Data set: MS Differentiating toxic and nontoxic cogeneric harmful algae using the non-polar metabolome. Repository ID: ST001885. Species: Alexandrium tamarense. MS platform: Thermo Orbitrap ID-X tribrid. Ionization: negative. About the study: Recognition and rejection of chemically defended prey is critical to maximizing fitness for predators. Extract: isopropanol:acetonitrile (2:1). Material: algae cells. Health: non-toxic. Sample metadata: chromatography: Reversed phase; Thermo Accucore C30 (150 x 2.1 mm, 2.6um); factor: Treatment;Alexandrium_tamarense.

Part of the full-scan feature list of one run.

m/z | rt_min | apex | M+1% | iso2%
728.457 | 2.89 | 8.8e4 | - | -
695.428 | 2.89 | 8.5e4 | - | -
911.499 | 2.90 | 4.1e5 | 71 | -
841.474 | 2.90 | 3.3e5 | 75 | -
868.486 | 2.90 | 2.5e5 | 49 | -
665.381 | 2.90 | 2.2e5 | - | -
925.463 | 2.90 | 1.6e5 | 62 | -
489.254 | 2.90 | 1.5e5 | - | -
913.473 | 2.90 | 1.5e5 | - | -
963.470 | 2.90 | 1.2e5 | - | -
844.512 | 2.90 | 1.2e5 | - | -
1027.564 | 2.91 | 3.9e5 | 65 | -
739.479 | 2.91 | 3.2e5 | 38 | -
663.365 | 2.91 | 2.1e5 | - | -
803.198 | 2.91 | 1.6e5 | - | -
945.480 | 2.91 | 1.4e5 | - | -
527.396 | 2.91 | 1.3e5 | - | -
950.601 | 2.92 | 2.7e5 | 56 | -
679.396 | 2.92 | 2.1e5 | - | -
789.537 | 2.92 | 1.1e5 | - | -
777.480 | 2.92 | 9.0e4 | - | -
1748.045 | 2.92 | 8.9e4 | - | -
669.437 | 2.92 | 7.5e4 | - | -
487.395 | 2.93 | 2.7e5 | - | -
711.423 | 2.93 | 2.6e5 | 52 | -
723.484 | 2.93 | 2.2e5 | - | -
299.099 | 2.93 | 2.0e5 | - | -
639.448 | 2.93 | 1.9e5 | 34 | -
976.536 | 2.93 | 1.4e5 | - | -
1073.558 | 2.93 | 1.3e5 | - | -
1633.046 | 2.93 | 1.0e5 | 93 | -
749.501 | 2.93 | 7.6e4 | - | -
491.342 | 2.94 | 2.1e5 | 25 | -
678.495 | 2.94 | 1.8e5 | - | -
1262.913 | 2.94 | 1.4e5 | - | -
473.005 | 2.94 | 1.1e5 | - | -
483.009 | 2.94 | 9.6e4 | - | -
226.995 | 2.94 | 9.4e4 | - | -
449.023 | 2.94 | 8.9e4 | - | -
368.999 | 2.94 | 8.9e4 | - | -
204.989 | 2.94 | 8.4e4 | - | -
785.485 | 2.94 | 7.9e4 | - | -
874.569 | 2.94 | 7.2e4 | - | -
895.590 | 2.95 | 2.3e5 | 46 | -
770.543 | 2.95 | 2.0e5 | 51 | -
887.499 | 2.95 | 1.9e5 | - | -
898.627 | 2.95 | 1.4e5 | 65 | -
772.491 | 2.95 | 1.3e5 | - | -
732.467 | 2.95 | 1.3e5 | - | -
1062.926 | 2.95 | 1.1e5 | - | -
345.104 | 2.95 | 1.1e5 | - | -
387.026 | 2.95 | 1.0e5 | - | -
748.498 | 2.95 | 9.3e4 | - | -
867.559 | 2.95 | 8.4e4 | - | -
523.474 | 2.95 | 8.2e4 | - | -
911.622 | 2.95 | 8.1e4 | - | -
851.514 | 2.95 | 8.1e4 | - | -
838.530 | 2.95 | 7.8e4 | - | -
284.997 | 2.95 | 7.7e4 | - | -
876.563 | 2.95 | 7.7e4 | 60 | -
467.014 | 2.95 | 7.5e4 | - | -
236.996 | 2.95 | 7.2e4 | - | -
209.004 | 2.95 | 6.9e4 | - | -
403.346 | 2.96 | 3.5e5 | 19 | 31
876.585 | 2.96 | 3.4e5 | - | -
781.752 | 2.96 | 2.6e5 | 61 | -
481.363 | 2.96 | 2.2e5 | - | -
664.479 | 2.96 | 1.7e5 | 42 | -
355.285 | 2.96 | 1.5e5 | - | -
355.019 | 2.96 | 1.3e5 | - | -
932.551 | 2.96 | 1.2e5 | - | -
291.008 | 2.96 | 1.2e5 | - | -
462.359 | 2.96 | 1.1e5 | - | -
159.975 | 2.96 | 1.1e5 | - | -
1002.689 | 2.96 | 1.1e5 | 73 | -
192.989 | 2.96 | 8.6e4 | - | -
794.490 | 2.96 | 8.6e4 | - | -
218.989 | 2.96 | 7.8e4 | - | -
451.002 | 2.96 | 7.0e4 | - | -
806.564 | 2.97 | 3.9e5 | 46 | -
465.432 | 2.97 | 2.2e5 | 30 | -
883.483 | 2.97 | 2.2e5 | 64 | -
527.353 | 2.97 | 2.1e5 | - | -
764.532 | 2.97 | 1.8e5 | 63 | -
778.457 | 2.97 | 1.6e5 | - | -
623.453 | 2.97 | 1.6e5 | 43 | -
469.030 | 2.97 | 1.0e5 | - | -
1162.919 | 2.97 | 9.8e4 | - | -
1050.689 | 2.97 | 9.6e4 | - | -
419.032 | 2.97 | 9.2e4 | - | -
789.480 | 2.97 | 8.7e4 | - | -
305.023 | 2.97 | 8.0e4 | - | -
194.989 | 2.97 | 7.9e4 | - | -
351.008 | 2.97 | 7.2e4 | - | -
789.495 | 2.97 | 4.2e5 | 53 | -
926.601 | 2.97 | 1.4e5 | 72 | -
769.465 | 2.97 | 1.0e5 | 37 | -
667.396 | 2.97 | 8.7e4 | - | -
814.548 | 2.98 | 2.4e5 | 61 | 19
827.496 | 2.98 | 1.3e5 | 76 | -
1609.990 | 2.98 | 9.3e4 | 106 | -
696.505 | 2.99 | 2.9e5 | 33 | -
856.485 | 2.99 | 2.4e5 | 47 | -
668.511 | 2.99 | 8.6e4 | 80 | -
832.615 | 2.99 | 7.0e4 | - | -
170.833 | 3.00 | 1.6e5 | - | -
793.490 | 3.00 | 1.3e5 | - | -
618.458 | 3.00 | 1.2e5 | - | -
865.492 | 3.00 | 1.1e5 | - | -
1587.987 | 3.00 | 9.3e4 | 129 | -
495.443 | 3.00 | 9.3e4 | - | -
695.510 | 3.01 | 2.6e5 | 37 | -
828.518 | 3.01 | 2.1e5 | 40 | -
796.559 | 3.01 | 2.1e5 | 46 | -
954.332 | 3.01 | 1.4e5 | - | -
346.177 | 3.01 | 1.3e5 | - | -
168.836 | 3.01 | 1.1e5 | - | -
535.474 | 3.01 | 1.1e5 | - | -
956.329 | 3.01 | 1.1e5 | - | -
1052.536 | 3.01 | 9.5e4 | 84 | -
172.830 | 3.01 | 8.8e4 | - | -
906.474 | 3.01 | 7.9e4 | - | -
711.027 | 3.01 | 7.2e4 | - | -
773.500 | 3.02 | 3.0e5 | 59 | -
689.463 | 3.02 | 2.2e5 | 38 | -
883.627 | 3.02 | 1.1e5 | 62 | -
1675.973 | 3.02 | 9.6e4 | 84 | -
1877.039 | 3.02 | 7.8e4 | 83 | -
601.029 | 3.02 | 7.6e4 | - | -
327.290 | 3.02 | 7.3e4 | - | -
1776.008 | 3.03 | 1.6e5 | 78 | 52
231.932 | 3.03 | 1.4e5 | - | -
941.516 | 3.03 | 1.4e5 | - | -
1771.113 | 3.04 | 2.7e5 | 76 | 53
1005.502 | 3.04 | 1.8e5 | 52 | -
905.471 | 3.04 | 1.7e5 | - | -
517.267 | 3.04 | 1.7e5 | - | -
702.443 | 3.04 | 1.1e5 | - | -
1870.138 | 3.04 | 9.8e4 | 82 | -
268.986 | 3.04 | 9.5e4 | - | -
1051.255 | 3.05 | 2.1e5 | 36 | -
897.570 | 3.05 | 9.5e4 | - | -
1769.099 | 3.05 | 8.8e4 | 96 | -
846.574 | 3.06 | 4.2e5 | 53 | -
1044.603 | 3.06 | 1.5e5 | 66 | -
735.469 | 3.06 | 1.1e5 | - | -
487.020 | 3.06 | 9.3e4 | - | -
1212.917 | 3.07 | 1.5e5 | - | -
785.485 | 3.07 | 8.5e4 | 63 | -
451.039 | 3.07 | 8.4e4 | - | -
351.008 | 3.07 | 7.7e4 | - | -
499.020 | 3.07 | 7.0e4 | - | -
883.483 | 3.08 | 3.8e5 | 46 | -
505.333 | 3.08 | 3.8e5 | 29 | -
781.478 | 3.08 | 3.3e5 | 41 | -
341.004 | 3.08 | 1.4e5 | - | -
391.001 | 3.08 | 1.2e5 | - | -
1161.605 | 3.08 | 1.1e5 | - | -
958.567 | 3.08 | 1.1e5 | - | -
276.992 | 3.08 | 1.0e5 | - | -
213.015 | 3.08 | 8.2e4 | - | -
447.028 | 3.08 | 8.0e4 | - | -
804.481 | 3.08 | 7.7e4 | - | -
583.038 | 3.08 | 7.6e4 | - | -
501.036 | 3.08 | 7.0e4 | - | -
704.495 | 3.09 | 3.3e5 | 48 | -
931.689 | 3.09 | 2.0e5 | 72 | -
791.496 | 3.09 | 1.9e5 | 42 | -
764.436 | 3.09 | 1.6e5 | 49 | -
814.530 | 3.09 | 1.4e5 | - | -
259.002 | 3.09 | 1.3e5 | - | -
673.468 | 3.09 | 1.2e5 | - | -
725.438 | 3.09 | 1.1e5 | - | -
666.495 | 3.09 | 1.1e5 | 51 | -
832.513 | 3.09 | 1.0e5 | - | -
383.014 | 3.09 | 8.4e4 | - | -
824.573 | 3.09 | 7.9e4 | - | -
859.546 | 3.09 | 7.8e4 | - | -
805.466 | 3.09 | 7.5e4 | - | -
1774.129 | 3.09 | 7.4e4 | - | -
695.427 | 3.09 | 7.3e4 | - | -
765.471 | 3.09 | 3.8e5 | - | -
855.595 | 3.09 | 1.9e5 | - | -
792.473 | 3.09 | 1.8e5 | - | -
668.466 | 3.09 | 1.6e5 | - | -
673.409 | 3.09 | 1.4e5 | - | -
323.013 | 3.09 | 1.2e5 | - | -
1687.092 | 3.09 | 1.2e5 | 93 | -
405.017 | 3.09 | 1.1e5 | - | -
273.017 | 3.09 | 1.1e5 | - | -
358.994 | 3.09 | 1.0e5 | - | -
1016.551 | 3.09 | 1.0e5 | 86 | -
861.514 | 3.09 | 9.5e4 | 56 | -
881.575 | 3.09 | 8.2e4 | - | -
929.473 | 3.09 | 7.6e4 | - | -
700.492 | 3.09 | 7.6e4 | - | -
951.549 | 3.09 | 7.4e4 | - | -
1312.910 | 3.09 | 7.2e4 | - | -
760.454 | 3.10 | 2.6e5 | 42 | -
669.404 | 3.10 | 2.1e5 | 37 | -
